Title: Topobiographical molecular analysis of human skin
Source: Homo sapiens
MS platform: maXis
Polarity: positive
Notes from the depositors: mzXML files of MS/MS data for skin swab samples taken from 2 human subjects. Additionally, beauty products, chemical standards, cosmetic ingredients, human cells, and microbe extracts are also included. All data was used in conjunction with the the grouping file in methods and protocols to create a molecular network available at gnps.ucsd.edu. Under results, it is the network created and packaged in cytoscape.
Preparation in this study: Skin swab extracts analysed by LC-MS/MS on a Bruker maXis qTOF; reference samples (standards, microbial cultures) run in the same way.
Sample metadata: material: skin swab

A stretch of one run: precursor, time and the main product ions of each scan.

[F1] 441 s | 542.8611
mz	RelativeIntensity
540.4468	1.00
283.2635	0.98
542.8549	0.60
540.3783	0.36
540.8787	0.26
284.2670	0.23
523.4178	0.20
534.3415	0.18
524.4220	0.18
133.0873	0.13
531.8601	0.12
534.8399	0.09
327.1971	0.08
532.3711	0.07
462.2621	0.07
541.1603	0.06
413.2742	0.05
339.3055	0.05
471.3241	0.05
184.0743	0.05
252.1246	0.04
299.2501	0.04
376.7727	0.04
457.3370	0.04
538.6498	0.04
540.6182	0.04
415.2150	0.04
422.3118	0.04

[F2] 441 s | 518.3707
mz	RelativeIntensity
283.2639	1.00
509.8491	0.43
510.3483	0.29
512.3245	0.22
515.2635	0.17
284.2662	0.16
512.8282	0.12
516.2657	0.12
510.8510	0.11
515.3770	0.06
133.0849	0.06
513.3307	0.06
111.0460	0.06
511.3481	0.05
347.1713	0.04
377.2011	0.04
503.2626	0.04
188.1109	0.04
243.1366	0.04
315.6892	0.04
510.9121	0.04
183.0787	0.04
391.1953	0.04
505.3282	0.04
221.1433	0.03
512.7607	0.03
125.1303	0.03
381.7324	0.03

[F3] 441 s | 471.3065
mz	RelativeIntensity
391.3431	1.00
195.1223	0.31
392.3473	0.22
283.2663	0.11
469.3531	0.11
283.1879	0.10
469.3145	0.09
285.2784	0.08
301.2098	0.08
212.9995	0.07
471.3069	0.07
134.0874	0.07
436.2549	0.07
139.0078	0.07
173.1404	0.07
339.2799	0.07
151.0947	0.06
189.0966	0.06
221.1037	0.06
232.1105	0.06
283.1166	0.06
286.2800	0.06
390.2159	0.06
422.3118	0.06
427.2083	0.06
127.1488	0.06
201.1620	0.06
285.2213	0.06
391.1743	0.06
196.1212	0.06
434.3303	0.06
445.2202	0.06
141.1648	0.05
177.1168	0.05

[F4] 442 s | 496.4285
mz	RelativeIntensity
479.3945	1.00
283.2638	0.79
480.3967	0.29
285.2809	0.20
283.1751	0.20
133.0871	0.19
177.1133	0.15
284.2649	0.15
413.3254	0.14
329.3033	0.09
239.2389	0.09
414.3315	0.08
197.2235	0.05
306.1542	0.04
286.2721	0.04
330.3113	0.04
360.2007	0.04
284.1772	0.04
451.3618	0.04
239.1523	0.03
435.3658	0.03
127.1466	0.03
415.7718	0.03
490.8108	0.03
243.1955	0.03
141.1645	0.03
241.1362	0.03
488.3386	0.03
197.1081	0.03
230.1229	0.03
315.6823	0.03
85.0893	0.03
119.0858	0.03
263.1462	0.03
109.1021	0.03

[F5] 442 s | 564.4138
mz	RelativeIntensity
283.2627	1.00
564.4061	0.86
284.2640	0.17
555.8903	0.15
556.3972	0.15
133.0838	0.15
556.8967	0.15
558.3703	0.15
558.8772	0.11
555.6759	0.10
562.8865	0.10
562.3845	0.08
111.0482	0.07
555.6057	0.07
210.1222	0.07
562.0161	0.07
446.2319	0.07
378.2097	0.07
522.3434	0.07
233.1203	0.06
562.6714	0.06
109.1062	0.06
159.1197	0.06
239.1417	0.06
279.0934	0.06
395.6782	0.06
469.3107	0.06
152.0591	0.06
211.2043	0.06
542.3254	0.06
543.2703	0.06
547.3186	0.06
97.1032	0.06
232.1257	0.06
390.2474	0.06
482.2901	0.06

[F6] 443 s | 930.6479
mz	RelativeIntensity
283.2639	1.00
930.6365	0.90
284.2676	0.24
913.6040	0.09
914.6146	0.05
311.3001	0.04
285.2690	0.03
397.1961	0.02
680.3536	0.02

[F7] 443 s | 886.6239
mz	RelativeIntensity
283.2635	1.00
284.2671	0.25
869.5738	0.15
870.5845	0.14
311.2908	0.10
285.2662	0.08
111.0429	0.06
155.0717	0.06
177.1131	0.04
871.5750	0.04
455.1584	0.04
513.3493	0.04
515.2608	0.04
615.4369	0.04
698.4564	0.04
867.5242	0.04
854.5167	0.04
153.0929	0.04
203.1775	0.04
286.2800	0.04
349.1903	0.04
808.0092	0.04
884.4619	0.04
885.0171	0.04
133.0857	0.04
302.6888	0.04
363.2202	0.04
476.2878	0.04
251.0209	0.03
525.2842	0.03
634.4119	0.03
884.5452	0.03
121.1001	0.03
199.0956	0.03
350.8240	0.03
503.3904	0.03

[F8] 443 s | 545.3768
mz	RelativeIntensity
283.2637	1.00
542.8870	0.61
542.3878	0.50
543.3954	0.37
284.2654	0.31
534.3794	0.19
536.3585	0.14
533.8762	0.12
536.8521	0.12
421.2380	0.11
311.3032	0.10
537.3599	0.10
133.0839	0.09
177.1146	0.08
525.2898	0.08
121.1067	0.07
164.1053	0.07
109.1013	0.06
398.2965	0.06
534.6714	0.06
543.1232	0.06
175.1369	0.06
285.2601	0.06
330.2010	0.06
543.0385	0.06
188.1082	0.06
317.7059	0.06
543.5251	0.06
539.3477	0.05

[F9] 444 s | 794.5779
mz	RelativeIntensity
790.6136	1.00
791.6146	0.98
177.1142	0.71
115.1144	0.67
203.1548	0.67
549.6372	0.62
404.6502	0.59
590.8202	0.59
785.9631	0.59
792.2908	0.59
155.0944	0.57
282.1640	0.57
314.2038	0.57
389.2464	0.57
730.4185	0.57
174.1516	0.55
283.1735	0.55
175.0956	0.52
175.1369	0.52
193.1257	0.52
234.1839	0.52
375.2152	0.52
525.2842	0.52
554.3737	0.52
695.8790	0.52
774.9880	0.52
189.0419	0.50
233.1961	0.50
251.0398	0.50
312.2867	0.50
445.2650	0.50
722.4558	0.50
767.0826	0.50
776.5219	0.50
788.8418	0.50
792.5931	0.50

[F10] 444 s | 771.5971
mz	RelativeIntensity
173.1540	1.00
231.1960	0.45
115.1128	0.35
174.1582	0.32
175.1319	0.19
252.1655	0.18
117.0920	0.17
771.5890	0.15
347.2882	0.14
311.2985	0.14
349.2553	0.12
289.2380	0.10
199.1256	0.10
385.2284	0.09
404.9742	0.09
458.7197	0.09
95.0847	0.08
342.1937	0.08
496.8323	0.08
766.9635	0.08
189.1539	0.08
233.1758	0.08
268.1589	0.08
295.2601	0.08
407.3060	0.08
463.3576	0.08
472.8921	0.08
131.0703	0.08
188.1054	0.08
424.9347	0.08
746.4421	0.08
232.1327	0.07
232.2016	0.07
290.2563	0.07
427.2534	0.07
471.3326	0.07

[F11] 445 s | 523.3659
mz	RelativeIntensity
283.2629	1.00
520.8773	0.44
523.3584	0.35
284.2669	0.31
514.3405	0.31
511.8649	0.21
520.3755	0.20
512.3610	0.16
512.8654	0.14
521.3822	0.10
514.8365	0.08
515.3539	0.08
521.3197	0.05
249.0591	0.05
281.2597	0.05
441.2897	0.04
521.2125	0.04
202.0257	0.04
291.1376	0.04
336.8745	0.04
373.2114	0.04
413.2418	0.04
223.0918	0.03
239.2338	0.03
328.1665	0.03
428.2567	0.03
513.3596	0.03
239.0524	0.03
240.0494	0.03
240.1973	0.03
243.1588	0.03
317.2418	0.03
490.8766	0.03
512.2051	0.03

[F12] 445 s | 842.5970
mz	RelativeIntensity
283.2638	1.00
842.5846	0.67
284.2667	0.32
825.5581	0.15
826.5615	0.11
840.5093	0.07
839.4654	0.05
311.2953	0.04
133.0855	0.04
99.0460	0.04
797.9416	0.04
111.0447	0.04
285.2721	0.04
839.5743	0.04
833.8928	0.03
269.7207	0.03
293.1969	0.03
325.2817	0.03
195.1256	0.03
397.2012	0.03
544.3085	0.03
840.7964	0.03
95.0847	0.03
657.4468	0.03
781.5547	0.03
835.6011	0.03
840.9982	0.03
155.0746	0.03
312.2966	0.03
392.1780	0.03
431.1910	0.03
624.8783	0.03
833.5369	0.03
215.1724	0.03
287.1484	0.03
339.2505	0.03

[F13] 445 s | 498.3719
mz	RelativeIntensity
283.2632	1.00
489.8504	0.28
492.3280	0.23
490.3518	0.14
284.2666	0.13
492.8344	0.10
490.8510	0.09
285.2747	0.04
496.3469	0.04
495.3351	0.03
245.1356	0.03
421.2284	0.03
493.3270	0.03
341.2418	0.03
277.1636	0.03
133.0864	0.03
491.3562	0.02
333.1932	0.02
298.1676	0.02
375.2036	0.02
496.2387	0.02
481.3344	0.02
491.8564	0.02

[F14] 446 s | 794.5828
mz	RelativeIntensity
283.2624	1.00
790.6160	0.13
781.5256	0.13
284.2668	0.11
563.3689	0.11
311.2931	0.10
133.0878	0.09
791.6277	0.07
543.3859	0.06
174.1542	0.06
188.1054	0.06
365.1369	0.05
791.4850	0.05
573.3369	0.05
621.4271	0.05
791.9289	0.05
792.6226	0.05
331.2218	0.05
782.5281	0.05
344.2342	0.05
389.7172	0.05
601.4308	0.05
108.0827	0.05
131.0635	0.05
253.2306	0.05
438.3752	0.05
562.3788	0.05
774.4234	0.05
175.0974	0.04
229.1486	0.04
231.1957	0.04
232.1892	0.04
287.1436	0.04
291.1885	0.04
415.2691	0.04
508.3716	0.04

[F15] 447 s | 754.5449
mz	RelativeIntensity
283.2629	1.00
754.5402	0.37
284.2664	0.16
737.5009	0.16
738.5103	0.09
177.1104	0.08
95.0866	0.08
175.1342	0.07
365.1350	0.07
115.1113	0.06
311.2962	0.06
751.5786	0.06
752.4530	0.06
133.0891	0.05
285.2713	0.05
232.1347	0.05
373.8915	0.05
426.9411	0.05
639.7712	0.05
717.9312	0.05
214.1616	0.04
233.1819	0.04
323.7015	0.04
554.3361	0.04
243.0900	0.04
378.9909	0.04
669.4244	0.04
752.5094	0.04
134.1012	0.04
272.7034	0.04
467.1165	0.04
478.8337	0.04
485.3554	0.04
673.9536	0.04
111.0481	0.04
117.0929	0.04

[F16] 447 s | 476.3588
mz	RelativeIntensity
283.2628	1.00
470.3187	0.33
470.8133	0.31
467.8372	0.28
284.2703	0.16
468.3365	0.12
133.0896	0.12
109.1035	0.11
333.1761	0.10
385.2215	0.09
239.2357	0.08
467.2583	0.08
351.2076	0.08
215.1287	0.07
342.1900	0.07
373.3036	0.07
471.3141	0.07
459.8232	0.06
468.8238	0.06
127.0770	0.06
201.1676	0.06
240.2435	0.06
295.6976	0.06
329.1618	0.06
199.0975	0.06
218.0986	0.06
249.2255	0.06
185.1315	0.06
324.7145	0.06
421.2420	0.06

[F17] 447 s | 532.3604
mz	RelativeIntensity
435.3693	1.00
452.3967	0.36
436.3715	0.22
453.3948	0.17
309.2798	0.16
239.1439	0.09
529.3434	0.09
529.4081	0.09
530.3637	0.09
437.3676	0.08
147.0676	0.07
287.1586	0.07
392.3591	0.07
221.1425	0.06
311.2928	0.06
487.2538	0.06
122.0493	0.06
183.1728	0.06
285.2785	0.06
397.2417	0.06
133.0649	0.05
151.0971	0.05
217.1132	0.05
299.2294	0.05
406.2515	0.05
414.2730	0.05
457.3545	0.05
479.2297	0.05
511.5054	0.05
523.8498	0.05
119.0837	0.05
207.1357	0.05
260.1585	0.05
278.1077	0.05
357.2882	0.05
453.2982	0.05

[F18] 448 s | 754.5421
mz	RelativeIntensity
283.2626	1.00
754.5323	0.76
737.5040	0.39
284.2657	0.19
365.1335	0.17
738.5188	0.13
311.2994	0.09
752.4531	0.07
752.0771	0.07
751.4324	0.06
305.1599	0.06
285.2640	0.06
739.5035	0.06
312.2972	0.05
131.0740	0.05
503.2609	0.05
256.1687	0.05
173.1527	0.05
587.4036	0.05
133.0846	0.04
206.1439	0.04
227.1666	0.04
543.3812	0.04
366.1435	0.04
464.3919	0.04
599.9547	0.04
115.1113	0.04
227.8653	0.04
243.1272	0.04
301.6899	0.04
463.3621	0.04
117.0950	0.04
269.7206	0.04
327.2811	0.04
341.9216	0.04
696.4453	0.04

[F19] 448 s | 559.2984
mz	RelativeIntensity
177.1130	1.00
546.8207	0.67
557.3773	0.67
490.3481	0.64
142.9346	0.62
180.1769	0.62
541.3717	0.62
107.0887	0.59
109.1020	0.59
221.1332	0.59
525.3889	0.59
554.8979	0.59
372.7583	0.56
384.7486	0.56
557.4059	0.56
283.2603	0.54
133.0890	0.51
257.1880	0.51
281.2530	0.51
426.2184	0.51
441.3565	0.51
516.1020	0.51
543.4554	0.51
105.0311	0.49
105.0698	0.49
117.0885	0.49
183.1028	0.49
243.1241	0.49
291.2699	0.49
369.3460	0.49
391.2808	0.49
424.7871	0.49
492.2210	0.49
210.1208	0.46
311.2938	0.44
479.3423	0.44

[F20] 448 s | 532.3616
mz	RelativeIntensity
435.3693	1.00
452.3907	0.62
309.2823	0.35
436.3690	0.25
310.2824	0.16
453.3999	0.16
133.0866	0.15
530.2534	0.14
257.1885	0.13
457.3567	0.13
265.2512	0.12
239.1448	0.11
219.1245	0.11
273.2585	0.10
127.1510	0.10
283.2738	0.10
461.2440	0.10
513.3345	0.10
532.3654	0.10
121.1023	0.09
288.2072	0.09
398.2745	0.09
428.7587	0.09
241.2584	0.09
247.2395	0.09
289.2139	0.09
516.3414	0.09
119.0848	0.08
163.1414	0.08
311.1417	0.08
313.2670	0.08
511.0153	0.08
258.1869	0.08
329.3002	0.08
341.2381	0.08
399.2850	0.08

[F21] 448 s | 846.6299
mz	RelativeIntensity
283.2626	1.00
284.2673	0.16
829.5871	0.14
285.2696	0.07
759.4858	0.04
133.0871	0.04
311.2905	0.04
595.3373	0.04
830.5976	0.04
842.5822	0.03
221.1378	0.03
844.6021	0.03
415.3386	0.03
435.0307	0.03
842.5325	0.03
283.1768	0.03
95.0537	0.02
312.2982	0.02
124.1204	0.02
264.8484	0.02
845.1025	0.02
168.1050	0.02
191.0453	0.02
371.3164	0.02
224.0847	0.02
327.2919	0.02

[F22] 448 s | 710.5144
mz	RelativeIntensity
283.2630	1.00
710.5115	0.50
693.4766	0.43
284.2671	0.29
133.0854	0.22
365.1349	0.16
221.1332	0.15
285.2704	0.14
311.2957	0.13
576.5881	0.13
117.0918	0.13
707.4510	0.12
694.4771	0.11
166.0901	0.11
358.7768	0.11
238.1649	0.10
408.7758	0.10
111.0460	0.10
168.1024	0.10
177.1141	0.10
190.1204	0.10
241.1349	0.10
374.2337	0.10
386.2358	0.10
173.1534	0.09
273.1665	0.09
407.0813	0.09
240.9281	0.09
327.1948	0.09
390.9544	0.09
427.7713	0.09
706.0376	0.09
708.8954	0.09
251.1531	0.08
253.1009	0.08
694.8931	0.08

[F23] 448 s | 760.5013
mz	RelativeIntensity
760.4911	1.00
311.2968	0.61
752.9899	0.34
753.5017	0.26
755.4708	0.26
331.1771	0.25
753.9913	0.24
745.9913	0.22
350.7345	0.19
490.7973	0.18
754.0878	0.18
754.9178	0.18
365.1323	0.17
393.2194	0.16
440.3463	0.16
538.3091	0.15
679.4200	0.15
239.1447	0.14
243.1706	0.14
360.2556	0.14
466.1974	0.14
698.4562	0.14
755.5189	0.14
451.3025	0.14
690.2209	0.14
696.3823	0.14
755.0162	0.14
757.4858	0.14
99.0569	0.13
261.1246	0.13
296.6932	0.13
310.2271	0.13
325.1983	0.13
493.2227	0.13
742.7910	0.13
179.1270	0.12

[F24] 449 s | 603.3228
mz	RelativeIntensity
603.3145	1.00
239.0863	0.12
210.1164	0.11
142.9382	0.11
149.0974	0.09
177.1104	0.09
449.2607	0.09
483.3643	0.09
149.0246	0.08
257.1657	0.07
342.1827	0.07
475.2210	0.07
244.1669	0.07
312.3072	0.07
502.2847	0.07
135.0908	0.07
191.0564	0.07
243.1273	0.07
326.2174	0.07
327.2021	0.07
499.3633	0.07
601.1875	0.07
174.1018	0.06
287.2159	0.06
310.2342	0.06
325.2020	0.06
334.1833	0.06
337.1081	0.06
337.2103	0.06
523.3680	0.06
576.3973	0.06
601.3581	0.06
141.1112	0.06
225.0858	0.06
227.1966	0.06
250.8666	0.06

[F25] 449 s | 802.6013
mz	RelativeIntensity
283.2636	1.00
284.2677	0.22
785.5579	0.19
285.2715	0.04
311.2913	0.04
312.3059	0.04
786.5604	0.04
281.2512	0.04
415.3426	0.03
133.0862	0.03
95.0843	0.03
799.5392	0.03
797.5335	0.03
265.1614	0.02
155.0994	0.02
787.5598	0.02
123.1209	0.02
371.3228	0.02
796.9744	0.02
135.1175	0.02
267.2449	0.02
547.3373	0.02
755.3278	0.02
175.0921	0.02
178.1173	0.02
309.2090	0.02
659.4825	0.02
801.0744	0.02

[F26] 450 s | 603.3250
mz	RelativeIntensity
524.4510	1.00
283.2657	0.92
525.4513	0.92
365.1382	0.85
214.1559	0.72
483.3538	0.72
499.3713	0.72
484.3772	0.69
166.0134	0.67
224.0700	0.64
107.0065	0.59
177.1158	0.59
183.1110	0.59
191.1087	0.59
281.1332	0.59
284.2655	0.59
215.0851	0.56
123.0397	0.54
321.2205	0.54
429.3889	0.54
133.0994	0.51
195.0581	0.51
237.0717	0.51
426.3459	0.51
599.9113	0.51
142.9380	0.49
311.3056	0.49
378.2053	0.49
507.3997	0.49
525.4205	0.46
239.0898	0.44
601.4006	0.44
523.3591	0.41
439.3402	0.36
600.4620	0.33

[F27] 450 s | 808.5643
mz	RelativeIntensity
284.2694	1.00
804.5895	0.85
551.3041	0.47
805.5995	0.44
283.2654	0.43
311.2968	0.32
337.0973	0.28
797.0257	0.28
552.3004	0.28
285.2652	0.27
501.2784	0.27
806.0356	0.26
178.1253	0.25
184.0808	0.23
788.5768	0.23
805.5361	0.22
661.8335	0.20
293.2210	0.19
313.1582	0.19
353.0060	0.19
221.1362	0.18
380.0912	0.18
528.2047	0.18
552.2648	0.18
562.3226	0.18
780.5273	0.18
799.5134	0.18
805.3048	0.18
199.0921	0.17
495.3404	0.17
539.4587	0.17
762.4207	0.17
797.5337	0.17
800.3532	0.17
806.0031	0.17
286.2722	0.17

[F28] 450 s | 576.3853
mz	RelativeIntensity
496.4203	1.00
479.3943	0.76
309.2812	0.18
497.4261	0.15
177.1105	0.15
261.1151	0.14
561.4154	0.12
199.1285	0.10
173.1666	0.09
285.1946	0.09
166.0860	0.09
260.0432	0.09
480.3970	0.09
386.7715	0.08
498.4337	0.08
110.0698	0.08
273.2489	0.08
283.2539	0.08
296.2964	0.08
479.4650	0.08
567.4211	0.08
255.1739	0.08
373.3192	0.08
102.0674	0.07
117.0908	0.07
186.1257	0.07
281.1632	0.07
201.1677	0.07
277.2110	0.07
286.2195	0.07
481.3650	0.07
283.1708	0.06
310.2854	0.06
365.1406	0.06
311.2910	0.06
481.4007	0.06

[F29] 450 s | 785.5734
mz	RelativeIntensity
283.2641	1.00
284.2659	0.27
311.2926	0.25
785.5674	0.20
177.1111	0.10
133.0845	0.08
741.5349	0.07
415.3368	0.07
117.0886	0.06
222.1546	0.06
305.1475	0.06
358.2436	0.06
146.0928	0.06
149.0926	0.06
774.9883	0.06
311.1455	0.05
485.2886	0.05
591.4682	0.05
699.3870	0.05
784.0240	0.05
115.1093	0.05
266.1639	0.05
639.3564	0.05
753.4224	0.05
782.0333	0.05
783.5432	0.05
233.1720	0.05
311.2226	0.05
327.2094	0.05
467.3488	0.05
482.2989	0.05
756.5198	0.05
765.3824	0.05
775.5193	0.05
151.0947	0.05
285.2724	0.05

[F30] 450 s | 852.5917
mz	RelativeIntensity
850.0665	1.00
808.0072	0.84
365.1418	0.69
849.4434	0.65
849.8259	0.63
596.3326	0.57
210.1165	0.53
182.1197	0.49
353.2264	0.47
354.2285	0.45
182.0741	0.43
239.1786	0.43
258.9799	0.43
267.0143	0.43
326.1996	0.43
379.3318	0.43
174.1622	0.41
406.9292	0.41
437.3396	0.41
524.2597	0.41
605.7787	0.41
670.5673	0.41
359.1812	0.39
375.2770	0.39
415.3747	0.39
766.4719	0.39
849.6346	0.39
283.2657	0.37
513.3506	0.37
850.5690	0.37
850.2787	0.35
389.2393	0.29
848.5363	0.29
848.6251	0.29
849.5427	0.29

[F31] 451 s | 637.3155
mz	RelativeIntensity
337.0254	1.00
581.2447	0.67
147.1173	0.29
133.0865	0.26
582.2449	0.25
227.0437	0.24
175.0160	0.23
394.0901	0.22
469.1147	0.22
634.4242	0.20
635.4127	0.18
325.1964	0.18
163.0188	0.16
105.0703	0.15
159.0763	0.15
131.0682	0.15
210.1137	0.15
228.7998	0.14
596.3425	0.14
116.1054	0.13
168.1154	0.13
224.0849	0.13
126.0974	0.13
128.0832	0.13
151.0141	0.13
193.0181	0.13
245.1310	0.13
267.1768	0.13
356.2896	0.13
260.9934	0.12
333.3554	0.12
412.1355	0.12
106.0769	0.12
132.0898	0.12
141.0772	0.12
147.0749	0.12

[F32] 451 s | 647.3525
mz	RelativeIntensity
527.3934	1.00
221.1364	0.47
239.0850	0.47
265.1026	0.39
141.1113	0.38
528.3976	0.38
177.1123	0.31
316.8527	0.27
567.3914	0.27
265.1464	0.26
292.9113	0.26
142.9367	0.25
184.1267	0.25
244.1701	0.25
494.9865	0.25
155.0970	0.24
255.1453	0.23
283.1068	0.23
435.3131	0.23
110.0636	0.22
121.0214	0.22
300.8758	0.22
353.1480	0.22
389.9687	0.22
587.4282	0.22
193.0436	0.21
193.1645	0.21
226.0983	0.21
234.1445	0.21
243.1708	0.21
337.1059	0.21
395.3231	0.21
465.8630	0.21
493.2762	0.21
519.3459	0.21
531.0461	0.21

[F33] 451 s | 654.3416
mz	RelativeIntensity
637.3026	1.00
638.3102	0.51
337.0238	0.39
393.0858	0.21
639.3020	0.14
163.0166	0.11
337.1110	0.11
147.1142	0.10
188.1066	0.09
338.0347	0.09
227.0459	0.09
239.0495	0.08
256.1721	0.07
297.1869	0.07
254.9812	0.07
311.2963	0.07
613.3412	0.07
312.3015	0.06
275.9174	0.06
221.0388	0.06
408.2900	0.06
460.2031	0.06
260.9930	0.05
287.1689	0.05
320.1844	0.05
338.1093	0.05
455.3199	0.05
98.9897	0.05
111.0712	0.05
270.7700	0.05
307.1849	0.05
422.3325	0.05
454.3023	0.05
471.7820	0.05
512.8601	0.05
641.3063	0.05

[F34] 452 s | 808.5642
mz	RelativeIntensity
808.5530	1.00
283.2673	0.39
311.2890	0.33
804.6119	0.28
178.1148	0.26
681.4121	0.26
146.0952	0.25
274.6935	0.24
492.8347	0.24
134.0944	0.23
806.0526	0.23
261.2244	0.22
544.3553	0.22
702.9249	0.22
199.1286	0.21
224.9965	0.21
285.2645	0.21
481.3520	0.21
125.1326	0.20
385.2287	0.20
386.2244	0.20
463.2619	0.20
169.1197	0.19
378.3065	0.19
399.8178	0.19
468.1444	0.19
497.3292	0.19
766.5270	0.19
805.6322	0.19
806.4946	0.17
787.5585	0.14
284.2739	0.13
805.4885	0.13

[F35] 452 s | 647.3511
mz	RelativeIntensity
647.3422	1.00
527.3936	0.11
528.3947	0.06
177.1101	0.04
142.9398	0.03
265.1053	0.03
645.4257	0.03
311.2944	0.03
133.0866	0.02
232.1288	0.02
265.1656	0.02
644.4267	0.02
237.0727	0.02
283.1080	0.02
642.9387	0.02
200.1370	0.02
239.0827	0.02
193.1259	0.02
276.1473	0.02
568.4729	0.02
318.9512	0.02
337.1039	0.02
523.3479	0.02
199.1112	0.02
210.1108	0.01
380.2890	0.01
392.4461	0.01
184.8099	0.01
217.0900	0.01
272.2081	0.01
351.8863	0.01
530.4072	0.01
157.1240	0.01
272.8317	0.01
316.8527	0.01
325.2668	0.01

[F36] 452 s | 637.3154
mz	RelativeIntensity
637.3066	1.00
337.0251	0.30
147.1180	0.20
634.8801	0.18
265.1612	0.18
581.2388	0.16
177.1116	0.15
200.8013	0.15
163.0172	0.14
283.2675	0.14
151.0158	0.13
239.0487	0.13
146.0976	0.11
239.1080	0.11
252.1279	0.11
552.0359	0.11
144.0765	0.10
314.2393	0.10
441.3177	0.10
594.3730	0.10
207.0529	0.10
243.1553	0.10
364.8971	0.10
440.9018	0.10
448.7765	0.10
109.1042	0.10
157.0741	0.10
193.7729	0.10
390.9587	0.10
582.2548	0.10
629.4046	0.10
131.0826	0.09
166.0929	0.09
297.2074	0.09
589.5745	0.09
630.0432	0.09

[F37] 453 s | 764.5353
mz	RelativeIntensity
760.5784	1.00
545.3995	0.97
760.9832	0.89
311.2966	0.78
507.2713	0.75
222.1398	0.72
336.8821	0.72
131.0750	0.64
223.1336	0.64
625.4008	0.64
706.3447	0.61
176.9915	0.58
250.1587	0.58
550.3276	0.58
646.4673	0.58
149.0975	0.56
215.1259	0.56
270.8715	0.56
286.2701	0.56
321.1671	0.56
755.4649	0.56
161.0975	0.53
277.2201	0.53
284.2657	0.53
291.1412	0.53
326.2069	0.53
365.1301	0.53
573.3755	0.53
677.4167	0.53
738.3713	0.53
761.5312	0.53
763.0083	0.53
508.2935	0.47

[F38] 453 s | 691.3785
mz	RelativeIntensity
691.3686	1.00
571.4174	0.19
572.4227	0.12
331.1736	0.04
239.0871	0.04
243.1459	0.03
689.1457	0.03
357.1944	0.03
391.2800	0.03
365.1387	0.03
254.1617	0.03
309.1285	0.02
521.3730	0.02
527.3986	0.02
370.2600	0.02
425.3489	0.02
109.1021	0.02
119.0870	0.02
168.1128	0.02
199.1257	0.02
368.9833	0.02
591.4391	0.02
175.1264	0.02
345.2273	0.02
457.3541	0.02
516.0526	0.02
689.4884	0.02
107.0518	0.02
174.9949	0.02
496.1636	0.02
117.0929	0.02
164.1084	0.02
311.2919	0.02
367.2782	0.02
507.4220	0.02
588.4089	0.02

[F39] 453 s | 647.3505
mz	RelativeIntensity
647.3408	1.00
527.3944	0.16
337.1026	0.09
528.3949	0.08
133.0856	0.07
567.4468	0.07
265.1035	0.07
142.9380	0.06
568.3828	0.06
287.1490	0.06
543.3887	0.06
237.0679	0.05
221.1481	0.05
239.0896	0.05
348.2556	0.05
356.2932	0.05
285.8597	0.05
351.8675	0.05
483.3687	0.05
544.3896	0.05
254.1395	0.05
283.1190	0.05
247.1678	0.04
347.2491	0.04
436.3049	0.04
548.3470	0.04
591.9130	0.04
162.1324	0.04
228.1326	0.04
252.1688	0.04
257.1371	0.04
380.2733	0.04
456.3385	0.04
116.1011	0.04
294.8266	0.04
309.1287	0.04

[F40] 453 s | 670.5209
mz	RelativeIntensity
283.2638	1.00
589.4301	0.42
284.2664	0.22
653.4860	0.20
590.4274	0.14
654.4854	0.09
655.5001	0.04
133.0891	0.04
109.1009	0.04
285.2701	0.03
227.0768	0.03
415.3421	0.03
134.0898	0.03
177.1095	0.03
199.1706	0.03
281.1431	0.03
433.3655	0.03
91.0572	0.03
286.2733	0.02
416.3395	0.02
121.1023	0.02
141.1136	0.02
213.1649	0.02
221.1435	0.02
306.8852	0.02
310.1888	0.02
337.1084	0.02
578.3609	0.02
218.1457	0.02
252.1625	0.02
283.2207	0.02
283.3308	0.02
313.2777	0.02
341.8225	0.02
349.1244	0.02
355.1570	0.02
